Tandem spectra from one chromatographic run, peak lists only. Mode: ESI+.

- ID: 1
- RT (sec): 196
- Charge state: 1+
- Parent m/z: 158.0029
# Ion m/z	Int.
55.9351	22
72.9376	5
74.9381	4
78.9975	19
90.9480	4
97.0079	30
106.9922	100
107.9506	5
115.9642	10
117.9596	5
125.0025	99
128.9507	29
135.9452	14
146.9611	8
END

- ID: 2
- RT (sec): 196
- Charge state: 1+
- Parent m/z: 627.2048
# Ion m/z	Int.
63.9663	15
63.9698	100
114.0914	23
196.9935	6
302.2717	6
366.8171	6
482.2092	6
627.2045	35
END

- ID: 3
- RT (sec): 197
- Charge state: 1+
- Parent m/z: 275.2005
# Ion m/z	Int.
67.0547	24
81.0704	46
91.0546	48
93.0703	37
95.0857	35
105.0701	84
107.0856	39
119.0856	69
121.1012	31
131.0857	25
133.1011	100
145.1010	35
147.1167	70
275.2001	91
END

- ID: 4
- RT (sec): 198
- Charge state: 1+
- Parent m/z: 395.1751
# Ion m/z	Int.
57.0705	2
81.0702	1
85.0650	2
96.0812	4
98.0967	100
99.1000	3
114.0915	3
182.1536	17
214.0286	2
294.0902	1
311.1165	52
312.1201	3
END

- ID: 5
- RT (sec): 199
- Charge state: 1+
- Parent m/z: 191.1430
# Ion m/z	Int.
63.8832	24
79.0548	13
81.0703	21
95.0859	17
105.9635	13
107.0493	14
107.0858	49
121.1011	17
131.0855	18
133.1012	25
135.0804	100
149.1320	12
173.1324	32
191.1429	76
END

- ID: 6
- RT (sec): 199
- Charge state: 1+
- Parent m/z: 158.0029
# Ion m/z	Int.
55.9351	22
74.9381	4
78.9975	19
90.9481	5
97.0079	30
106.9922	96
107.9507	5
115.9642	11
117.9596	6
125.0026	100
128.9508	28
135.9453	14
146.9612	8
153.9558	5
END

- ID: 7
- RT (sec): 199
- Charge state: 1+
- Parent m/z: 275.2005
# Ion m/z	Int.
67.0548	31
79.0547	25
81.0703	45
91.0546	47
93.0703	37
95.0859	29
105.0701	77
107.0858	35
119.0856	70
121.1012	23
133.1012	100
145.1011	28
147.1167	60
275.2002	67
END

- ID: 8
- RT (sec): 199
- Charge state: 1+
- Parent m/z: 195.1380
# Ion m/z	Int.
67.0548	53
79.0548	29
81.0704	100
91.0546	37
93.0703	71
95.0859	47
107.0858	35
118.9250	33
133.1012	50
135.1169	64
149.1324	31
159.1167	28
185.0058	24
195.1377	23
END

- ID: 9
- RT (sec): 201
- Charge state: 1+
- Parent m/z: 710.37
# Ion m/z	Int.
64.0956	13
114.0914	3
229.0519	5
245.0470	17
257.0826	8
259.0619	4
266.0601	6
267.0675	100
268.0711	5
271.0627	7
285.0776	27
347.1296	43
348.1334	3
365.1409	23
END

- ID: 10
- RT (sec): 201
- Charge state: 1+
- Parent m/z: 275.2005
# Ion m/z	Int.
67.0548	26
79.0547	26
81.0704	38
91.0546	41
93.0702	32
95.0859	29
105.0702	71
107.0858	35
119.0856	63
133.1012	100
145.1011	31
147.1167	62
159.1165	24
275.2003	76
END

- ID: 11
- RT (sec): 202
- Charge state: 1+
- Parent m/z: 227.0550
# Ion m/z	Int.
110.0362	5
137.0232	9
138.0314	8
153.0180	4
166.0259	11
169.0130	9
184.0359	4
194.0209	10
197.0080	64
198.0115	4
212.0314	95
213.0351	6
215.0185	33
227.0547	100
END

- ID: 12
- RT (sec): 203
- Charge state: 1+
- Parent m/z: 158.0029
# Ion m/z	Int.
55.9351	21
74.9381	4
78.9975	19
90.9480	5
97.0079	30
106.9922	96
107.9506	4
115.9643	9
117.9597	5
125.0026	100
128.9508	27
135.9453	13
146.9612	7
153.9558	4
END

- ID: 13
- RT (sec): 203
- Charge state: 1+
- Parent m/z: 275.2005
# Ion m/z	Int.
67.0548	38
69.0704	32
79.0548	31
81.0703	46
91.0546	51
93.0703	44
95.0859	34
105.0702	88
107.0857	39
119.0857	83
133.1012	100
145.1011	31
147.1167	71
275.2003	68
END

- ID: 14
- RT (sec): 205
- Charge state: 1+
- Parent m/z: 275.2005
# Ion m/z	Int.
69.0705	27
81.0704	45
91.0546	46
93.0702	35
95.0859	41
105.0701	87
107.0858	34
119.0856	90
131.0855	33
133.1011	93
145.1010	33
147.1167	79
159.1164	32
275.2001	100
END

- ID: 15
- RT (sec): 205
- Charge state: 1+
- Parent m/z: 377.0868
# Ion m/z	Int.
301.0341	11
316.0580	11
317.0646	6
319.0446	6
329.0290	6
331.0445	25
333.0583	7
344.0525	11
345.0598	7
347.0399	25
361.0549	38
362.0626	89
363.0667	6
377.0864	100
END

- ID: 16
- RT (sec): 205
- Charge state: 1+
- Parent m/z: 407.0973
# Ion m/z	Int.
213.0390	3
331.0443	7
346.0680	7
349.0549	37
359.0392	8
363.0700	5
374.0629	27
375.0685	6
377.0498	100
378.0533	10
391.0655	33
392.0730	54
393.0760	5
407.0968	60
END

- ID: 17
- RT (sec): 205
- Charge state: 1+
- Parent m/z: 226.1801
# Ion m/z	Int.
57.0705	22
67.0548	24
69.0704	29
81.0704	69
83.0859	77
93.0702	30
95.0858	60
97.1015	48
107.0857	44
121.1013	42
163.1481	53
180.1744	100
212.0317	28
226.1798	31
END

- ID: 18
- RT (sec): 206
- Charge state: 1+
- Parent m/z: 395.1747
# Ion m/z	Int.
57.0705	1
96.0808	2
98.0967	100
114.0912	2
182.1538	15
214.0277	1
294.0898	1
311.0802	2
311.1166	49
312.1188	4
329.1948	1
END

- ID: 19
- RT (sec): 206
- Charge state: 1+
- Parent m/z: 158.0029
# Ion m/z	Int.
55.9351	22
74.9381	4
78.9975	20
90.9480	5
97.0079	30
106.9922	100
107.9505	4
115.9642	12
117.9596	7
125.0025	98
128.9507	27
135.9452	13
146.9611	8
153.9556	5
END

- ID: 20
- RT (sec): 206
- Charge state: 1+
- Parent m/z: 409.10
# Ion m/z	Int.
332.0486	9
349.0533	6
350.0579	41
351.0599	16
360.0432	10
375.0667	25
376.0685	13
377.0469	11
378.0530	100
379.0551	45
392.0690	34
393.0753	62
394.0787	23
409.1024	30
END

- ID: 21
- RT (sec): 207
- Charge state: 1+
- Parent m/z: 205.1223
# Ion m/z	Int.
84.9599	29
93.0701	8
105.0699	19
107.0858	9
113.9639	10
119.0856	30
121.1015	23
145.1009	100
147.0802	56
159.1167	9
163.1117	59
182.9144	20
187.1119	9
205.1226	16
END

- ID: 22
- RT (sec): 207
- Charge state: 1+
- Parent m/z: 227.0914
# Ion m/z	Int.
81.0701	7
83.0859	6
97.1012	5
107.0855	5
137.0597	5
152.0466	5
152.0829	22
153.0545	29
168.0778	67
180.1736	5
195.0650	100
196.0688	6
212.0310	6
212.0673	9
END

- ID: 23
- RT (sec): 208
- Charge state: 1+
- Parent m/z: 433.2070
# Ion m/z	Int.
55.0549	7
73.0289	2
83.0496	9
83.0860	2
89.0234	2
101.0599	4
111.0443	23
113.0597	2
127.0754	6
129.0544	3
155.0701	100
156.0735	6
173.0807	20
217.1069	8
END

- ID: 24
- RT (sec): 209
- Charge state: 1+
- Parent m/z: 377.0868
# Ion m/z	Int.
298.0471	6
316.0210	4
316.0576	10
319.0431	5
326.0421	4
333.0602	5
344.0520	9
345.0592	5
347.0392	54
348.0446	6
361.0550	40
362.0625	100
363.0658	8
377.0863	85
END

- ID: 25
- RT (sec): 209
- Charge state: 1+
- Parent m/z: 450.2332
# Ion m/z	Int.
55.0548	2
63.9795	10
83.0496	3
111.0442	15
114.0911	2
127.0751	3
129.0542	2
155.0701	100
156.0733	6
173.0808	25
217.1068	16
261.1324	2
389.1803	4
433.2043	6
END

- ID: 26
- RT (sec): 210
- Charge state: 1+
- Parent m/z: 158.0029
# Ion m/z	Int.
55.9351	21
74.9381	5
78.9975	19
90.9481	5
97.0079	29
106.9922	100
107.9506	5
115.9643	11
117.9596	5
125.0026	94
128.9508	27
135.9453	12
146.9612	7
153.9559	4
END

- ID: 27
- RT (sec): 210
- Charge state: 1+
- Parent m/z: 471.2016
# Ion m/z	Int.
107.0859	94
109.1015	51
119.0855	56
121.0645	48
133.1015	55
143.0853	86
145.1012	89
157.1012	100
171.1169	46
183.1166	54
185.1320	56
187.1475	47
209.1322	51
225.1272	46
END

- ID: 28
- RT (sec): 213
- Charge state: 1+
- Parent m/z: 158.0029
# Ion m/z	Int.
55.9350	20
74.9380	4
78.9975	18
90.9480	5
97.0079	31
106.9921	99
107.9507	4
115.9642	12
117.9596	6
125.0025	100
128.9507	27
135.9452	13
146.9611	7
153.9557	4
END

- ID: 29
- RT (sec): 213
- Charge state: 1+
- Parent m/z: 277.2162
# Ion m/z	Int.
55.0549	34
67.0547	51
69.0704	33
79.0546	49
81.0703	68
83.0859	27
93.0701	100
95.0858	44
107.0857	72
109.1013	31
121.1011	44
133.1010	31
135.1166	45
277.2158	50
END

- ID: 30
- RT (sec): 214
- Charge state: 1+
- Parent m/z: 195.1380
# Ion m/z	Int.
67.0548	54
79.0547	28
81.0703	100
90.9481	32
91.0545	30
93.0702	69
95.0859	40
107.0857	38
118.9250	44
133.1011	48
135.1168	71
159.1167	29
166.9953	40
185.0053	27
END

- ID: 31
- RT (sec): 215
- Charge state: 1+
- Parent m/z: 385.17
# Ion m/z	Int.
201.0360	16
227.0365	14
229.0521	65
237.0568	7
241.0521	12
243.0311	14
245.0467	81
249.0577	12
255.0670	16
257.0831	22
265.0519	13
267.0675	100
285.0783	50
349.1471	28
END

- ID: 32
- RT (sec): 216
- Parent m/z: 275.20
# Ion m/z	Int.
67.0547	42
69.0704	33
81.0704	61
91.0547	46
93.0702	44
95.0859	49
105.0702	98
107.0858	48
119.0855	79
133.1011	100
145.1010	37
147.1168	76
159.1166	33
275.2002	94
END

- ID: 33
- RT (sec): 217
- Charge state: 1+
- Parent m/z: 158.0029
# Ion m/z	Int.
55.9351	21
74.9381	5
78.9975	19
90.9481	5
97.0079	32
106.9922	98
107.9506	4
115.9642	12
117.9596	6
125.0026	100
128.9508	25
135.9453	11
146.9612	7
153.9557	4
END

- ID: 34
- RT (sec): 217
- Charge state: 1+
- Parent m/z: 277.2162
# Ion m/z	Int.
67.0549	62
69.0705	33
71.0862	27
79.0547	59
81.0704	67
93.0704	100
95.0858	59
107.0858	67
109.1014	37
119.0858	30
121.1012	48
133.1012	29
135.1168	51
277.2154	62
END

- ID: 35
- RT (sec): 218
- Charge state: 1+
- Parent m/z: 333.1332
# Ion m/z	Int.
137.0596	33
147.0439	38
155.0700	3
167.0701	100
168.0736	3
179.0702	2
END

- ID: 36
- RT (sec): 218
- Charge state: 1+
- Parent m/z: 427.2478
# Ion m/z	Int.
81.0702	55
95.0857	75
107.0858	100
119.0854	71
123.0804	54
125.0959	65
133.1013	57
145.1011	78
157.1012	60
159.1166	59
171.1161	75
183.1169	54
185.1321	69
197.1322	77
END

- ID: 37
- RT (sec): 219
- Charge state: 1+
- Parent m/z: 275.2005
# Ion m/z	Int.
67.0547	28
69.0705	30
81.0704	58
91.0546	44
93.0702	37
95.0859	31
105.0701	66
107.0858	31
119.0856	68
131.0856	31
133.1012	100
145.1010	34
147.1166	49
275.2003	77
END

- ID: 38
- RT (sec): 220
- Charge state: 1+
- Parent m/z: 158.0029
# Ion m/z	Int.
55.9351	20
74.9380	6
78.9975	19
90.9481	5
97.0079	30
106.9922	100
107.9507	5
115.9642	13
117.9596	7
125.0025	97
128.9507	26
135.9452	13
146.9612	7
153.9555	4
END

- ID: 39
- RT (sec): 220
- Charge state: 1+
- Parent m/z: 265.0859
# Ion m/z	Int.
91.0546	67
92.0578	3
115.0543	6
121.0285	2
131.0491	8
159.0439	7
181.1005	3
191.0853	3
195.0797	2
209.0959	24
219.0802	12
237.0907	100
238.0936	8
247.0753	4
END

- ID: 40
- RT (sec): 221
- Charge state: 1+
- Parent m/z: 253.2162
# Ion m/z	Int.
55.0549	43
67.0548	36
69.0704	100
81.0703	71
83.0860	78
93.0702	28
95.0858	74
97.1015	59
107.0858	25
109.1013	43
121.1013	46
133.1012	31
135.1167	40
147.1168	25
END

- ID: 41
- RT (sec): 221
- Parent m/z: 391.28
# Ion m/z	Int.
149.0233	42
327.0492	7
329.0291	7
330.0721	9
333.0604	32
343.0446	17
345.0609	7
358.0679	52
359.0733	14
361.0553	100
362.0587	13
375.0708	65
376.0782	68
377.0820	7
END

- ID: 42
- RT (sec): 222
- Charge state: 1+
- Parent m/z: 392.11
# Ion m/z	Int.
57.0707	14
71.0861	12
149.0234	100
333.0599	33
334.0630	11
343.0449	20
358.0682	50
359.0732	24
361.0552	96
362.0590	40
375.0710	66
376.0772	77
377.0811	27
392.1058	41
END

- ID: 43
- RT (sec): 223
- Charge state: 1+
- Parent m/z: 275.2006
# Ion m/z	Int.
69.0707	29
81.0704	49
91.0546	40
93.0702	42
95.0857	32
105.0703	72
107.0858	32
119.0857	73
121.1013	31
131.0858	37
133.1012	80
145.1011	30
147.1169	70
275.2004	100
END

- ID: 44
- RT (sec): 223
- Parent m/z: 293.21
# Ion m/z	Int.
67.0549	9
69.0705	9
81.0705	15
93.0703	11
95.0495	8
95.0859	10
103.0546	8
105.0703	8
107.0858	11
109.0650	9
119.0856	11
121.1013	9
131.0493	100
275.2006	10
END

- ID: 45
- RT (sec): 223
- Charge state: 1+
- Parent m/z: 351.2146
# Ion m/z	Int.
81.0702	8
85.1007	5
90.9050	6
95.0857	10
99.8896	5
107.0854	10
109.1013	11
121.1012	8
135.1171	11
211.1489	7
229.1591	6
273.9265	9
278.8568	6
351.2137	100
END

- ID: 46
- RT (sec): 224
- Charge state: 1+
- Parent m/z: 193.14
# Ion m/z	Int.
72.0449	4
91.0545	1
100.0759	7
109.0651	2
119.0493	100
120.0525	15
135.0438	1
193.1416	10
END

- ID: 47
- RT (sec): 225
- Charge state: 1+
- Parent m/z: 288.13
# Ion m/z	Int.
68.9976	2
71.0497	2
95.0496	2
103.0544	4
113.0600	2
123.0443	3
131.0492	86
132.0525	14
137.0601	2
141.0546	2
145.0649	2
155.0490	3
173.0596	100
174.0631	25
END

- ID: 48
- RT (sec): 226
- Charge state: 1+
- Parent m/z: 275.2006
# Ion m/z	Int.
67.0547	20
81.0704	26
91.0546	25
93.0703	16
95.0857	15
105.0702	33
107.0855	20
119.0857	37
131.0854	22
133.1012	47
145.1008	19
147.1166	41
159.1169	16
275.2004	100
END

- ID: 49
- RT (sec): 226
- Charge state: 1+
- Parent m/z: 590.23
# Ion m/z	Int.
95.0494	73
97.0286	76
119.0857	84
145.0647	85
171.0803	89
183.0806	75
183.1165	100
195.1171	97
197.1326	76
207.1161	75
209.1318	74
237.1264	75
261.1291	92
273.1270	79
END

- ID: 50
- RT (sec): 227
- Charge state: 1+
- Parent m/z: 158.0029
# Ion m/z	Int.
55.9351	21
74.9381	5
78.9975	19
90.9480	5
97.0079	31
106.9921	100
107.9506	4
115.9642	13
117.9596	6
125.0025	95
128.9507	24
135.9452	12
146.9611	6
153.9557	4
END

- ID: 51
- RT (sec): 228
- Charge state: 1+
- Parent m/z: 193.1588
# Ion m/z	Int.
71.0496	16
81.0703	19
93.0702	20
95.0858	20
105.0701	21
107.0857	72
111.0805	19
119.0492	17
119.0855	28
133.1011	39
135.1168	100
137.0960	20
175.1479	70
193.1585	68
END

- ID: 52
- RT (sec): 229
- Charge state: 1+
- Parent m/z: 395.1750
# Ion m/z	Int.
57.0707	1
85.0652	2
95.0858	1
96.0807	1
98.0967	100
182.1538	16
311.0801	2
311.1165	52
312.1189	2
395.1730	1
END

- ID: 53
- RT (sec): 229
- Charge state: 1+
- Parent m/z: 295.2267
# Ion m/z	Int.
63.9992	25
71.0497	41
81.0701	18
95.0858	38
99.0807	19
105.0697	20
107.0857	66
121.1012	19
127.1117	100
133.1010	32
155.1066	18
173.1322	48
191.1427	32
234.9884	34
END

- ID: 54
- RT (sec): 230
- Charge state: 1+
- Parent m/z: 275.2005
# Ion m/z	Int.
67.0548	27
81.0703	58
91.0545	34
93.0703	28
95.0858	25
105.0701	78
107.0859	44
119.0856	66
133.1012	100
135.0802	26
137.0595	34
145.1008	29
147.1167	53
275.2000	69
END

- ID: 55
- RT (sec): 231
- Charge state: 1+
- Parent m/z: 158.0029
# Ion m/z	Int.
55.9351	17
72.9377	3
74.9380	5
78.9975	19
90.9480	4
97.0079	29
106.9922	100
107.9506	4
115.9642	14
117.9596	7
125.0025	95
128.9507	23
135.9452	12
146.9611	6
END

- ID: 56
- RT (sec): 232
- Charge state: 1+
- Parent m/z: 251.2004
# Ion m/z	Int.
55.0548	14
67.0548	44
69.0705	23
79.0545	20
81.0704	81
83.0859	27
93.0703	25
95.0858	100
107.0858	30
109.1014	45
121.1012	29
123.1167	12
135.1162	13
251.1993	13
END

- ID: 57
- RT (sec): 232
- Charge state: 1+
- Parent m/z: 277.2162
# Ion m/z	Int.
55.0185	47
55.0549	33
67.0549	51
69.0704	37
79.0547	45
81.0704	77
83.0860	40
93.0703	91
95.0859	59
107.0858	68
111.0807	100
121.1013	64
133.1012	38
135.1168	52
END

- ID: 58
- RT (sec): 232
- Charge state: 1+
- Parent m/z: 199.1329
# Ion m/z	Int.
57.0706	13
74.0970	28
106.9924	13
107.0856	12
111.0442	100
125.0028	21
125.0597	19
128.9508	26
135.1166	21
135.9453	11
145.1012	17
146.9612	11
163.1115	13
181.1222	13
END

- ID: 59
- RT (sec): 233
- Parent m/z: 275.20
# Ion m/z	Int.
55.0549	24
67.0549	26
81.0704	40
91.0546	49
93.0701	33
95.0859	28
105.0702	76
107.0858	33
119.0857	76
133.1012	100
145.1011	30
147.1168	66
159.1166	26
275.2003	91
END

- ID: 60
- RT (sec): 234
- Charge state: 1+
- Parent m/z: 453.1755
# Ion m/z	Int.
55.0549	8
63.9880	4
83.0496	16
111.0443	22
127.0754	8
149.0233	32
155.0702	88
156.0736	5
193.0495	100
194.0529	6
237.0756	31
255.0862	14
281.1017	21
409.1491	4
END

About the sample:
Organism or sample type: Euphorbiaceae
MS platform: Q-Exactive Plus
Preparation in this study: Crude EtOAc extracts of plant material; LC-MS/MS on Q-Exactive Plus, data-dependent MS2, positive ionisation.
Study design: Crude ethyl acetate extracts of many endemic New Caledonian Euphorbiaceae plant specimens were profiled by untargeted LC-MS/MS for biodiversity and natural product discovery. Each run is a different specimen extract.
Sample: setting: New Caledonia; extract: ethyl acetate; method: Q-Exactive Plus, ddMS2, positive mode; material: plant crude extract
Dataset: New Caledonian Euphorbiaceae part2
